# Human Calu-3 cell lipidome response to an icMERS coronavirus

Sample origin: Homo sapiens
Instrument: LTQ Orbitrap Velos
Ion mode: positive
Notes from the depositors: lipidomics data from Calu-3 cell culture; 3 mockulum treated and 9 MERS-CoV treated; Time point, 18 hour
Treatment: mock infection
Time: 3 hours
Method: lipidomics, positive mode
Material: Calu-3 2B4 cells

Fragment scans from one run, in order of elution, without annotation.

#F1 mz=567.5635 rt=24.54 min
strong (>30%): 549.5130 495.4734 285.2125 284.2384 283.2386
medium (5-30%): 550.4335 509.4095 507.2104 493.3465 477.3934 457.2039 423.4599 405.2652 377.3001 367.2419 286.2780 282.2189 267.2844

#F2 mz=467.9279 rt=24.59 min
strong (>30%): 451.3157 450.4420 449.4629
medium (5-30%): 407.4800 337.4017 326.6878 313.2707 293.2906 281.2425 185.9322
weak (<5%): 425.3309 421.4540 408.3397 345.2697 339.1933 321.2599 282.2257 240.2723

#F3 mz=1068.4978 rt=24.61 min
strong (>30%): 1050.8589 1024.2885 983.5957 930.6289 848.2515 840.7335 805.4695 787.3203 474.3815 378.1660
medium (5-30%): 1033.6040 1032.7665 1029.7903 970.6122 903.6786 781.4754 703.5161 637.3552

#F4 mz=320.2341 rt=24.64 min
strong (>30%): 303.2929 302.3331 245.3105
medium (5-30%): 291.2432 285.2393 278.3171 264.2343 261.2756 260.0139 209.1310 190.1877 179.2113 173.1929 166.0942 164.1048 149.1112 142.1746 121.1437

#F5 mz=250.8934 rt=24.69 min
strong (>30%): 233.2614
medium (5-30%): 236.1924 215.1916 209.0345 205.1591 193.1815 177.1415 175.0371 164.1043 163.1381 153.0848 151.1646 135.0849 126.0264 123.0740 97.0601 83.0932 81.0988

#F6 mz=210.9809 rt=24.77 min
strong (>30%): 192.1819 168.1373 137.1077 95.0851

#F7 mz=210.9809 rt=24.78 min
strong (>30%): 193.9343 193.0915
medium (5-30%): 192.1663 183.0934 169.1270 149.1249 142.0385 137.0058 99.1093 98.0625 85.1028 57.0151
weak (<5%): 191.2340 167.1363 136.0910 115.1299 110.1052 71.0906

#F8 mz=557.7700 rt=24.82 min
strong (>30%): 541.4996 540.5031 539.4097 515.3659 497.4292 416.7012
medium (5-30%): 523.5001 522.5986 512.6777 502.3976 501.2814 498.3823 483.2888 478.9074 413.3630 411.2808 399.3693 279.0374

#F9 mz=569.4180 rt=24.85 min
strong (>30%): 551.4465 288.2302
medium (5-30%): 552.4976 509.4371 497.7727 429.3705 428.1322 286.2918 285.3326 284.3466 283.3492
weak (<5%): 550.7482 534.4484 495.4172 330.2510 329.3362 287.2504 282.2915

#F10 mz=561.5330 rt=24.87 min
strong (>30%): 544.5641 526.5299
medium (5-30%): 561.5258 543.5326 527.6257 501.3826 280.3386
weak (<5%): 525.5138 509.6173 487.3811 432.5282 418.4808 263.2595 245.2153

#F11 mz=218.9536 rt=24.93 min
strong (>30%): 149.0984 135.0163 121.0426 107.0561 57.0392
medium (5-30%): 177.0372 123.1482 93.0336 85.1048
weak (<5%): 201.1401 191.2174 137.0901

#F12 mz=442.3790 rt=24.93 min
strong (>30%): 301.7538 301.2521
weak (<5%): 344.1920 302.2552

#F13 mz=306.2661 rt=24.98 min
strong (>30%): 289.3522 271.3114
medium (5-30%): 264.1653 261.2663 236.2185 232.2049 194.1009 168.1844 165.1148 152.1090
weak (<5%): 176.1901 167.1196 153.1535 149.1382 137.0500 123.0120 95.1178 81.0880

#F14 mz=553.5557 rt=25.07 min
strong (>30%): 284.2390 283.2401 282.2346 271.2337
medium (5-30%): 272.2456 270.2334
weak (<5%): 267.2561 266.2174

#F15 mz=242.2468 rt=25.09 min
strong (>30%): 225.2427 224.1915 207.1731
medium (5-30%): 208.0932 206.2219 183.2109 157.0658 144.0208 136.0980 135.1202 115.8842 114.1098 88.0706
weak (<5%): 197.1699 189.1062 182.1190 172.1744 147.0253

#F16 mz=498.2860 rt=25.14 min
strong (>30%): 216.9768
medium (5-30%): 480.3655 304.3264
weak (<5%): 481.4850 438.0784 435.3960

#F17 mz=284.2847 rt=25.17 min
strong (>30%): 267.2561 266.2370 249.2426
medium (5-30%): 248.2377 247.2158
weak (<5%): 227.1881 214.1452 185.1277 179.2049 178.2145 171.1416 164.1349 151.0716 150.1393 138.1625 136.1747 129.0548 128.0521

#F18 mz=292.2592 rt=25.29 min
strong (>30%): 275.2284 274.2422 257.2165
medium (5-30%): 250.2044 248.1918 247.2539 239.2104 232.2020 221.1692 196.1185 166.0470 163.1190 156.0433 154.1016 152.1138 149.1497 111.1244 86.0581

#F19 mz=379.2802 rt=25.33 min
strong (>30%): 361.3343
medium (5-30%): 362.3827 343.4135 325.3853 321.3079 319.3208 307.3289 305.2302 225.2350
weak (<5%): 351.3780 335.3240 333.3298 317.2560 291.3153 283.2184 249.0966 177.1708 123.1127

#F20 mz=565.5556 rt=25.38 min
strong (>30%): 284.2575 283.2671 282.2603
weak (<5%): 266.2182 265.2180 248.1898 247.1945

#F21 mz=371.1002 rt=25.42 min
strong (>30%): 355.0699 285.0095 266.9988
medium (5-30%): 310.3097 299.0616 281.0512 195.0358 149.0450
weak (<5%): 354.3362 339.0372 268.9782

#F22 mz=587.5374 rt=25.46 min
strong (>30%): 570.3983 569.4397 531.4164 306.2633 289.2039 282.3087
medium (5-30%): 551.7016 543.4919 528.4172 527.3940 489.5098 473.4688 455.3039 451.0260 447.4547 446.3902 344.3039 309.3011

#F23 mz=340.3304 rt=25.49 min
strong (>30%): 323.2116 322.3042 287.1563 269.2383 266.3109
medium (5-30%): 309.3790 298.1850 295.3237 284.3338 280.1936 256.2461 252.2254 224.1515 210.2000 149.0778 137.0626 136.0247 135.0761

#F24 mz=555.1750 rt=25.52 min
strong (>30%): 538.4838 537.2891 414.4420 284.2324 272.2797
medium (5-30%): 546.9890 520.4229 495.5134 481.2094 439.3931 372.2168 370.3760 325.3317 285.3235 283.2378 282.2831 273.2638 271.2645

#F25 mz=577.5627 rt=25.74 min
strong (>30%): 559.4385 308.3261 296.2570
medium (5-30%): 569.0795 560.5784 517.5223 503.4423 436.2896 360.1997 295.1853 282.2812 270.1268
weak (<5%): 542.4838 518.5675 321.3276 291.3161 265.2877 247.2361

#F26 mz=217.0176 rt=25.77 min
strong (>30%): 199.1300 173.0523 157.0842 155.0707 147.0310
medium (5-30%): 175.0584 137.0680 135.0703 133.1497 128.9316 119.0793 105.0091
weak (<5%): 211.1526 140.1032 129.8918 115.0030 98.9574

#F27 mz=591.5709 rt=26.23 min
strong (>30%): 574.5573 573.5482 309.2747 308.3111
medium (5-30%): 571.5151 545.6521 533.5004 532.5433 531.4335 517.3987 510.4006 392.4261 319.2914 292.3161 291.2453 284.3384 282.3263 177.0082

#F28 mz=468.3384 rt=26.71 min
strong (>30%): 314.3322 296.3219 295.3184 294.3151
medium (5-30%): 468.3353 450.3241 394.2979 313.3293 312.3254
weak (<5%): 393.2962

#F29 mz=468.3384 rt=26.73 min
strong (>30%): 450.3836
medium (5-30%): 449.4258 425.3125 314.3664 313.3503
weak (<5%): 451.3401 448.3535

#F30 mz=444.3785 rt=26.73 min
strong (>30%): 311.2940 176.9920
medium (5-30%): 444.3792 427.2618 365.3017 120.9660
weak (<5%): 422.9619 386.2980 370.2464 325.2949 325.1884 245.1544 137.9582

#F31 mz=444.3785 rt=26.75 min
strong (>30%): 429.0671
medium (5-30%): 427.3604 426.4980 384.2725 340.8655 176.9414
weak (<5%): 399.4815 381.4277 365.4000 359.0341 250.1806

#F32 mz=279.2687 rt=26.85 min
strong (>30%): 261.2383
medium (5-30%): 263.3046 262.1928 204.9619 165.1755 149.0189 123.0304 121.1076 111.0946
weak (<5%): 179.1042 163.1116 151.1458 137.1216 135.0544 125.0023 109.1088 97.0703 81.0459

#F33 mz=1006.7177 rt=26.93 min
strong (>30%): 659.6430 645.6477 641.5887 627.5558 549.5294 535.4897 365.2089 295.2352 291.2310 277.2247
medium (5-30%): 989.8719 921.6060 531.4304 517.4767 515.4716 489.4409 351.3114 259.1862

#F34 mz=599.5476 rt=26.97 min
strong (>30%): 582.5751 581.3834 576.8474 539.3599 514.2880
medium (5-30%): 591.5523 542.7656 541.4914 525.4178 521.3916 515.4438 492.4619 327.3876 321.2161 317.3286 312.0977 311.3000 215.0544

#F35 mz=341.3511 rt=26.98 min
strong (>30%): 341.3559 324.9854 128.9531
medium (5-30%): 325.9849 271.2822 255.2863 222.1855 168.1489 140.1509 104.9007 98.1258 95.0844

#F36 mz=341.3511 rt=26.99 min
strong (>30%): 324.3576 323.3599 269.3141
medium (5-30%): 326.0886 325.0196 295.2834 285.1997 283.2926 281.2879 279.3503 270.2468 266.2786 257.3080 255.3035 215.0809 151.1121 135.0889 131.1465

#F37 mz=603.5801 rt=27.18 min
strong (>30%): 308.2798 296.2953
medium (5-30%): 585.5839 545.2951 291.3295 273.2749
weak (<5%): 586.5203

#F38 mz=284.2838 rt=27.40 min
strong (>30%): 267.2653 266.2578 249.2559
medium (5-30%): 248.2686 247.2978
weak (<5%): 228.2752 199.2400 185.2257 171.1389 165.1259 156.1135 151.1556 150.1557 143.0363 136.1452 111.1395

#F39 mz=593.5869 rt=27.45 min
strong (>30%): 575.5408 510.4131 298.2841 297.2854 296.3184
medium (5-30%): 576.4349 376.3459
weak (<5%): 585.8755 558.6086 535.5464 533.3795 468.4211 393.3875 392.3518 281.3444 280.2617

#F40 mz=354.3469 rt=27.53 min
strong (>30%): 337.3181 336.3904 326.3906 175.0499 102.9935
medium (5-30%): 319.2062 318.3615 313.2037 308.2842 296.1574 295.2429 294.2048 290.2181 282.0691 266.9920 172.1565 166.1584 163.0329

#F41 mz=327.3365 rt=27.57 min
strong (>30%): 309.3178 299.3724 250.9944
medium (5-30%): 291.2748 282.3360 281.3112 267.2694 255.3202 225.1543 197.0608
weak (<5%): 311.3122 298.3224 292.3391 274.1412 207.1392 174.9887 133.0635 109.1017

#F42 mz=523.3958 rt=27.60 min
strong (>30%): 505.4387 463.4865 451.4763
medium (5-30%): 506.5266 487.6891 487.0110 465.2766 449.4397 442.2389 441.3273 438.3954 377.4093 340.4089 309.3521 294.3026 246.2611 239.2671 184.1759

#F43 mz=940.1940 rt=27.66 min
strong (>30%): 566.2291
medium (5-30%): 923.2813 854.8405 853.8381 584.2594 340.1163
weak (<5%): 925.2267 852.5548 548.2944

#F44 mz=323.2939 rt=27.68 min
strong (>30%): 323.2908 305.2830 277.2882 151.1480 137.1324 137.0959 123.1167 123.0803 113.0595 109.1009 95.0852
medium (5-30%): 193.1947 165.1635 155.1066 151.1113 141.0910 127.0753 97.1009

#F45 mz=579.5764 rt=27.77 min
strong (>30%): 298.2609 296.2555 284.2430
medium (5-30%): 561.5673 297.2566 283.2112 282.3227
weak (<5%): 563.1872 562.5397 521.5317 519.4494 279.1656

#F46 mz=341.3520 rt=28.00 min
strong (>30%): 299.3745 281.3237 267.2621 255.3221 229.1066
medium (5-30%): 314.8400 309.3499 305.3504 300.1043 287.2651 285.3141 279.1964 269.2853 239.2687 235.2353 183.2121 175.1127 137.1174

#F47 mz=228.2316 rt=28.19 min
strong (>30%): 211.1439 193.1466 175.1231
medium (5-30%): 210.1920
weak (<5%): 211.9109 200.1994 168.0700 151.1493 141.1229 95.1219

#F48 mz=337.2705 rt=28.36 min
strong (>30%): 319.2529 307.3260 301.3123 283.2773
medium (5-30%): 320.3125 309.2912 281.1905 279.2222 277.1780 246.2968 235.1730 219.1991 217.1045 151.1657 137.1547 111.0464 95.0416 81.0027

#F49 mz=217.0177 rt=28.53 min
strong (>30%): 199.1237 173.0392 157.1195 155.0744
medium (5-30%): 175.0961 158.0273 147.1549 121.1187 57.0522
weak (<5%): 132.9982 130.0312 111.0474

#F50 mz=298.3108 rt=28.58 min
strong (>30%): 281.2995 280.3015 263.1952 244.2409
medium (5-30%): 262.2444 243.1902 226.2097 224.2108
weak (<5%): 245.2674 242.1742 225.2544 206.2526 197.1767 185.2081 167.0753 157.0923 109.1050 97.0924

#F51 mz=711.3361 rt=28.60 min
strong (>30%): 693.8325 653.4878 652.5827 626.2741
medium (5-30%): 694.6011 692.6413 667.1079 660.5978 655.7182 648.3332 639.6356 612.7958 450.9521 413.5049 409.3383 369.2281 361.2727 207.0218

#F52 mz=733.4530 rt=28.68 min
strong (>30%): 716.6260 715.9695 715.1520 698.5578 675.4620 648.4534 185.0357 184.0369
medium (5-30%): 687.6353 685.2997 670.5206 659.6608 599.5762 497.4868 489.3270 441.2711 417.1638 339.3497

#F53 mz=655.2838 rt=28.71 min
strong (>30%): 655.2842 599.2211 543.1570
medium (5-30%): 598.2224 542.1603 312.2971 311.2942
weak (<5%): 411.0615 410.0648 387.1578 331.0927 330.1010 329.0967

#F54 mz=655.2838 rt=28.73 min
strong (>30%): 599.2567
medium (5-30%): 638.4491 598.2833 543.1766
weak (<5%): 637.6945 597.3137 542.2390 331.1451 312.3542 311.2890

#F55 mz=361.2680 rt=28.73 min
strong (>30%): 361.2688
medium (5-30%): 359.2533 263.0466 133.9949
weak (<5%): 329.2420 305.0932 287.2323 286.2181 251.0466 119.0080 116.9927 104.9922 95.0851 90.9762

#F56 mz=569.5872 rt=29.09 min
strong (>30%): 286.3010 285.2979 284.2942
weak (<5%): 483.1068 286.2498 164.9212 128.9529 95.9503

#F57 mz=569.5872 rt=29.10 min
strong (>30%): 286.2499 285.2580 284.2510

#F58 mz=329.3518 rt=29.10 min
strong (>30%): 128.9533 98.9837
medium (5-30%): 255.1201 250.3035 242.8080 226.8857 209.0959 197.0788 195.0356 187.1093 174.9919 148.1393 112.8724

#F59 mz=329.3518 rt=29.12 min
strong (>30%): 312.3000 311.3223 253.0089 251.0041
medium (5-30%): 283.2303 282.2893 269.2306 268.2548 255.2118 245.2351 231.1909 209.1075 203.1277 197.0996 189.1204 187.2219 174.9694 137.1237

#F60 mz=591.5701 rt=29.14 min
strong (>30%): 308.2413 307.2240 306.2562
medium (5-30%): 573.5576 284.3132
weak (<5%): 574.4993 555.5558 548.5618 533.4645 532.3932 531.4017 529.7545 504.5350 417.3871 294.2835 282.2798 243.1492 184.1384

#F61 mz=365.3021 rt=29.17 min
strong (>30%): 347.2984
medium (5-30%): 348.2603 319.3870 313.2229 309.2457 307.3010 305.1891 297.1714 277.1791 267.1170 253.2189 207.1041 151.0285 122.9225
weak (<5%): 251.2061 249.3092 137.0623 96.9407

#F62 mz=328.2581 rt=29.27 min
strong (>30%): 311.3047 310.2544 300.3204
medium (5-30%): 298.3432 292.2119 282.2542 268.2552 265.1428 254.2970 253.0439 252.0132 251.0072
weak (<5%): 307.7286 293.2151 285.6859 284.1622 256.0104 243.1825

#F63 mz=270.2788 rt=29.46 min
strong (>30%): 253.2972
medium (5-30%): 235.2813 234.2801 206.8951 185.0817 130.1222 85.0964 83.1016
weak (<5%): 225.2805 224.1180 153.0281 142.1818 131.0164 127.0980 125.0920 124.1213 110.1017 70.0546

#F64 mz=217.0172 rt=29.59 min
strong (>30%): 199.1640 173.1345 157.1254
medium (5-30%): 200.2176 189.1427 175.9565 175.0123 159.0753 155.1383 147.0390 133.0398 123.0232 121.1083 114.9590 113.1548 109.0832 90.8955 83.0876

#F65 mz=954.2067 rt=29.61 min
strong (>30%): 598.3406 580.1804
medium (5-30%): 936.9724 925.2784 869.4528 834.4816 551.9686 340.0183
weak (<5%): 935.6504 894.5789 893.5887 868.6359 856.8764 670.5200 616.2842 613.4130 599.9936 597.7193

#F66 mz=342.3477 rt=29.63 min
strong (>30%): 324.3840
medium (5-30%): 325.3209 298.2260 286.3479 268.2528 243.0647 217.1765
weak (<5%): 326.9664 273.1842 269.2504 257.0240 255.2192 183.0071 154.1721 139.0861 128.0271 111.0709 97.0433

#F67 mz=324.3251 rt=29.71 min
strong (>30%): 307.2241 306.2602 289.0402 268.2909 265.2115 247.2300 170.1219
medium (5-30%): 282.2480 264.3318 240.2756 226.2403 212.2198 198.2389 184.1455 177.0468 163.1290 156.1170 128.0214

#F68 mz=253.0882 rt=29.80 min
strong (>30%): 235.1080 211.0501 195.0590 192.9172
medium (5-30%): 245.1108 236.2709 218.1806 217.2384 207.2520 196.1736 194.2194 189.0927 179.0590 177.1228 174.8806 123.0473 59.0419
weak (<5%): 152.8460

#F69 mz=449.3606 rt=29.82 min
strong (>30%): 432.3678 431.3936 389.3277
medium (5-30%): 433.2889 413.4854 407.2779 403.4726 393.1041 387.1493 386.3268 375.4226 364.4228 301.3629 295.2204 277.2801 207.1674 136.9030 123.0172

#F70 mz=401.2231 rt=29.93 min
strong (>30%): 383.3458 355.4018 345.1727
medium (5-30%): 392.9139 384.3619 365.3364 346.2758 343.2859 341.3564 329.3671 319.1856 316.2288 311.3466 289.1104 275.2718 205.2628 117.0222
weak (<5%): 369.3446

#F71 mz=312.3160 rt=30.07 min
strong (>30%): 295.2382 277.2380
medium (5-30%): 294.2643 276.2511
weak (<5%): 275.2557 256.2267 255.2930 242.2801 228.1438 227.1494 214.1465 213.1378 200.1849 199.0857 178.1436 171.0883 136.1063 97.0935

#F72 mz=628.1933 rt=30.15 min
strong (>30%): 445.1382 371.0914 355.1517 223.0468
medium (5-30%): 619.3160 611.4648 610.5073 609.4727 593.2900 592.6462 543.2046 341.3227 269.8558
weak (<5%): 429.2013 343.2657 342.3007 255.2397 225.0585

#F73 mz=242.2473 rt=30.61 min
strong (>30%): 225.2852 224.1985
medium (5-30%): 197.1996 184.2350 182.1352 179.0971 167.0866 138.1252 133.1082 124.9712 121.1481 99.0756
weak (<5%): 223.0967 210.0729 128.1093

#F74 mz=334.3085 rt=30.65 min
strong (>30%): 317.2781 299.2905
medium (5-30%): 316.3915 264.2244 262.2587 233.2652 198.1954 191.9702 177.1370 175.1218 165.0884 85.1090
weak (<5%): 278.3037 252.2100 241.2538 238.2761 222.2126 86.0612
